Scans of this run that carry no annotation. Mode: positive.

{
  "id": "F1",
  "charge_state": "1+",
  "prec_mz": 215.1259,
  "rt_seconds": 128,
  "data": [[56.9653,7],[65.0407,5],[71.9691,5],[74.0967,9],[84.9598,269],[90.1276,5],[100.9697,5],[102.9703,57],[120.9808,42],[138.9915,5],[141.0003,10],[157.0262,130],[158.0272,8],[158.9279,104],[176.9384,238],[178.1018,5],[186.9228,12],[194.9489,114],[204.9333,112],[215.1256,999]]
}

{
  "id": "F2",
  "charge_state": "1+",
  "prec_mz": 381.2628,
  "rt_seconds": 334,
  "data": [[63.9278,17],[80.9480,22],[85.8950,17],[113.0775,18],[129.9150,17],[130.1002,20],[147.8357,19],[161.0529,21],[169.0140,17],[171.0629,266],[173.0784,43],[175.0714,21],[177.1691,19],[197.1636,18],[235.8158,22],[284.1172,21],[288.8331,21],[295.7835,21],[302.2426,19],[305.7555,20],[322.1466,20],[323.3072,21],[324.1359,20],[381.2612,999]]
}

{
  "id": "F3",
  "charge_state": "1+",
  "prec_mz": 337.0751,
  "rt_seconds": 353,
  "data": [[51.0744,24],[56.9565,25],[58.9068,31],[63.0641,28],[65.9865,25],[66.8883,30],[80.9480,158],[81.0530,28],[81.9333,26],[124.0210,33],[132.8475,31],[167.8699,35],[177.9218,35],[180.7953,34],[180.8508,33],[240.7853,31],[243.2039,30],[248.2196,35],[253.2133,33],[301.8731,30],[304.9130,29],[316.2014,32],[337.0747,999]]
}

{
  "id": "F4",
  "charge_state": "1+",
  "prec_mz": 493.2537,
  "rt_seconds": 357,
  "data": [[62.0522,28],[77.9762,31],[80.9480,47],[100.1000,33],[104.9326,32],[106.1389,39],[112.9177,36],[113.0597,489],[114.8420,38],[115.0037,36],[154.8177,42],[195.8073,37],[208.8899,38],[237.7844,38],[319.1988,50],[321.1784,209],[333.3455,46],[393.3949,41],[400.8638,37],[407.2152,568],[493.2519,999]]
}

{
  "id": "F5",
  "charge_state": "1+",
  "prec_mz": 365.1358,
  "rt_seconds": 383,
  "data": [[51.9230,51],[55.0435,65],[59.0626,61],[62.9120,59],[110.0155,70],[118.0254,65],[137.1469,70],[164.0561,67],[171.8622,61],[188.9184,67],[224.9397,116],[229.8391,65],[232.9287,65],[251.0656,75],[259.9456,66],[293.2542,68],[309.3458,73],[360.7495,71],[363.2599,66],[365.1361,999]]
}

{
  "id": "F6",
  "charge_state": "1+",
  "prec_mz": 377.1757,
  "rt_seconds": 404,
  "data": [[57.0703,27],[73.0471,256],[75.0263,119],[80.9480,67],[85.9514,29],[89.0840,29],[89.8622,25],[91.0573,738],[93.0366,405],[101.9772,28],[121.0679,304],[124.8487,31],[133.1042,341],[144.9887,233],[151.9854,27],[159.1200,999],[160.1232,37],[171.0045,45],[198.8170,30],[201.0514,390],[254.1023,98],[304.0667,33],[308.9692,31],[318.0929,33]]
}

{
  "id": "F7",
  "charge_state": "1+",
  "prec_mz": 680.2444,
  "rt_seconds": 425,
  "data": [[55.0251,63],[73.0470,139],[80.9481,65],[91.0574,999],[93.0366,724],[96.9650,64],[103.1237,64],[113.8879,62],[121.0678,340],[128.9871,71],[133.1044,542],[157.8045,71],[159.1201,831],[253.0313,88],[275.8617,72],[297.2711,71],[312.2964,73],[352.2285,66],[352.6731,65],[355.1102,63],[369.0556,81],[373.9836,118],[377.1805,67],[391.9941,480],[448.0565,670],[455.8246,69],[471.7225,62],[514.5851,75],[522.4595,77],[562.1431,144],[589.3137,91]]
}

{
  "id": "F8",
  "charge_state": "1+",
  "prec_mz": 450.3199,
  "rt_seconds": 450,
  "data": [[80.9480,215],[84.9364,48],[92.0723,50],[94.8805,68],[101.0284,53],[104.8780,54],[164.2129,52],[187.9041,62],[197.0271,54],[206.0906,58],[210.7783,54],[214.0688,63],[223.9597,61],[264.7619,58],[265.7407,65],[280.9056,59],[295.1909,60],[301.7462,57],[318.6626,59],[324.8453,51],[334.9692,56],[344.2269,65],[346.6868,62],[351.0829,60],[351.8086,57],[360.3237,123],[361.3258,64],[362.0038,60],[366.0052,58],[411.0808,69],[419.0980,62],[450.3189,999]]
}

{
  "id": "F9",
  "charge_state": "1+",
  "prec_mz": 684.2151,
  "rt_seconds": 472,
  "data": [[60.0790,36],[75.0927,39],[76.9348,39],[119.9533,43],[127.9777,49],[139.8677,45],[170.8866,45],[183.0185,46],[259.0224,49],[269.2491,53],[284.7428,47],[302.2322,57],[313.9816,51],[327.7198,48],[344.1908,47],[363.9933,198],[395.9654,462],[451.0318,175],[452.0395,81],[453.2261,48],[463.9626,44],[474.5382,45],[480.1317,93],[522.1055,61],[524.1211,999],[546.5822,49],[572.0883,482],[594.3171,53],[628.1512,567],[653.8392,60]]
}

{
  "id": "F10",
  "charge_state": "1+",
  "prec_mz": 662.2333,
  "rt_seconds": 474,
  "data": [[56.8900,13],[71.0464,16],[73.0470,286],[75.0263,87],[75.8756,16],[82.9362,16],[91.0573,985],[93.0366,740],[96.0570,16],[103.0572,34],[121.0679,284],[133.1042,361],[150.0349,17],[159.1200,999],[160.1234,71],[214.1142,19],[255.9494,17],[272.8570,18],[283.0110,21],[323.3360,23],[346.9729,19],[355.9734,38],[373.9832,277],[398.7988,19],[406.9067,20],[415.5049,21],[426.2686,19],[430.0459,400],[431.0497,20],[482.7540,23],[486.1086,23],[544.1317,95]]
}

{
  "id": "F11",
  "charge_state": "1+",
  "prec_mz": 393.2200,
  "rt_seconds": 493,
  "data": [[72.8952,44],[73.9660,40],[80.9480,79],[81.0700,43],[81.9637,44],[96.0888,51],[98.8962,43],[101.9587,49],[117.9412,49],[153.0838,54],[164.8824,46],[179.9317,46],[186.0820,59],[198.8138,47],[200.1720,50],[249.1913,51],[258.0718,55],[265.0879,54],[307.1352,269],[309.1505,351],[311.1660,74],[327.1616,297],[329.1771,999],[330.1798,82],[343.9167,53],[347.1880,790],[352.1939,57],[358.9251,58]]
}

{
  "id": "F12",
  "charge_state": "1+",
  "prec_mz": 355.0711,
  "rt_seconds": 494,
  "data": [[57.0704,49],[61.0108,70],[71.0858,164],[73.0471,272],[75.0263,109],[77.0056,42],[79.0211,309],[80.9480,43],[82.9450,34],[85.1012,48],[91.0574,999],[93.0366,329],[95.0159,532],[111.1168,32],[117.0730,217],[121.0678,56],[131.0887,195],[132.9871,56],[135.0835,42],[173.0108,32],[174.9899,56],[184.8000,35],[185.0107,39],[218.8686,127],[219.0837,32],[258.8633,44],[262.7679,30],[268.9781,154],[276.8733,51],[285.0092,480],[286.0084,54],[303.0201,143],[308.8994,43],[313.2915,67],[331.3025,54],[355.0701,460]]
}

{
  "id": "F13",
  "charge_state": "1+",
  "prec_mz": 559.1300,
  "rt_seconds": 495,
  "data": [[53.9350,24],[60.9853,24],[62.0118,25],[64.9777,30],[65.9552,26],[76.9257,28],[85.8912,26],[113.8396,30],[175.0450,29],[183.1571,27],[224.0455,32],[304.6748,33],[322.8705,32],[466.2289,35],[551.7730,38],[559.1312,999]]
}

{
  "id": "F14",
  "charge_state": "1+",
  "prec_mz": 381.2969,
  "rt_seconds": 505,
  "data": [[54.0332,50],[54.0592,48],[59.0125,60],[65.9856,62],[77.0287,58],[104.0441,62],[112.0740,54],[134.0130,61],[145.0426,72],[164.9653,60],[247.3093,69],[253.7408,73],[335.3694,74],[381.2975,999]]
}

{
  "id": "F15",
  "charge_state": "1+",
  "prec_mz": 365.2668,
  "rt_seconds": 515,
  "data": [[56.9707,51],[57.0703,73],[63.9883,45],[98.0843,53],[106.0285,51],[112.0278,51],[133.9323,50],[149.0234,90],[152.9785,57],[153.8973,52],[184.8889,115],[188.0073,55],[205.9483,53],[319.2604,91],[350.0769,55],[365.2662,999]]
}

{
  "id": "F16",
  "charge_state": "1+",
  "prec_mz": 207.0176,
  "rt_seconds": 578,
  "data": [[102.9561,15],[115.9640,999],[116.0528,32],[116.9719,49],[133.9745,458],[142.9749,18],[156.9907,43],[165.1134,23],[165.9909,85],[184.0015,103]]
}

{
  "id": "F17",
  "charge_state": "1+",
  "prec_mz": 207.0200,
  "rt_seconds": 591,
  "data": [[115.9640,999],[116.9718,56],[133.9745,521],[138.9798,16],[156.9906,48],[165.9909,92],[184.0014,186]]
}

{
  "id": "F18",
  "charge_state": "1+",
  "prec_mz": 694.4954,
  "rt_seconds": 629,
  "data": [[50.0414,55],[56.9788,52],[92.0895,60],[97.0740,65],[99.0478,59],[100.1089,63],[123.0941,60],[147.0484,69],[157.0100,74],[170.8916,63],[225.0166,64],[247.2211,69],[266.9410,76],[315.3633,64],[327.0779,141],[383.1406,277],[407.4839,76],[433.8244,72],[439.2028,707],[440.0898,75],[495.2656,999],[496.2692,148],[551.3281,381],[558.5699,74],[584.8591,72],[607.3902,288],[608.9362,85],[663.4535,140]]
}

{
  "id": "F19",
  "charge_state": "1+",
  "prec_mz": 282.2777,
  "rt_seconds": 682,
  "data": [[59.9810,25],[70.8978,28],[98.9553,30],[166.1637,34],[187.0867,33],[202.8751,33],[282.2787,999]]
}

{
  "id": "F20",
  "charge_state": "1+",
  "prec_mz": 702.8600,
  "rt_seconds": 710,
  "data": [[51.9037,13],[64.0134,13],[70.0675,14],[82.9550,16],[90.9766,437],[105.9663,14],[106.9795,15],[124.9401,14],[149.9781,17],[158.9641,491],[159.8098,16],[160.8242,16],[226.9515,999],[227.9548,23],[246.9098,16],[285.6841,18],[294.9383,30],[313.9642,15],[362.9267,157],[394.3972,20],[430.9134,22],[442.7484,17],[452.2065,20],[458.9262,20],[541.8900,18],[545.1495,18],[569.1488,18],[579.0927,22]]
}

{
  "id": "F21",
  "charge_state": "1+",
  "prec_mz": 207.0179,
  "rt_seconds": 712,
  "data": [[83.0605,10],[102.9562,12],[107.0603,16],[113.9636,18],[115.9640,999],[116.9718,52],[124.0869,22],[131.9742,11],[133.9745,500],[134.9724,10],[138.9800,13],[142.9749,16],[148.0868,22],[156.9906,48],[165.1134,40],[165.9909,77],[166.0974,10],[184.0014,165]]
}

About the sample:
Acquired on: Q Exactive
Study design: Reference standards of bile acids and related lipids were analysed by LC-MS/MS to build a spectral library. Runs are individual standards, standard mixes, blanks and washes, so no biological comparison is designed.
Sample: method: C18 reverse phase, positive ESI, Q Exactive; material: cholic acid conjugated with Ser; run type: standard
Study: ONR Primary Bile acids
MassIVE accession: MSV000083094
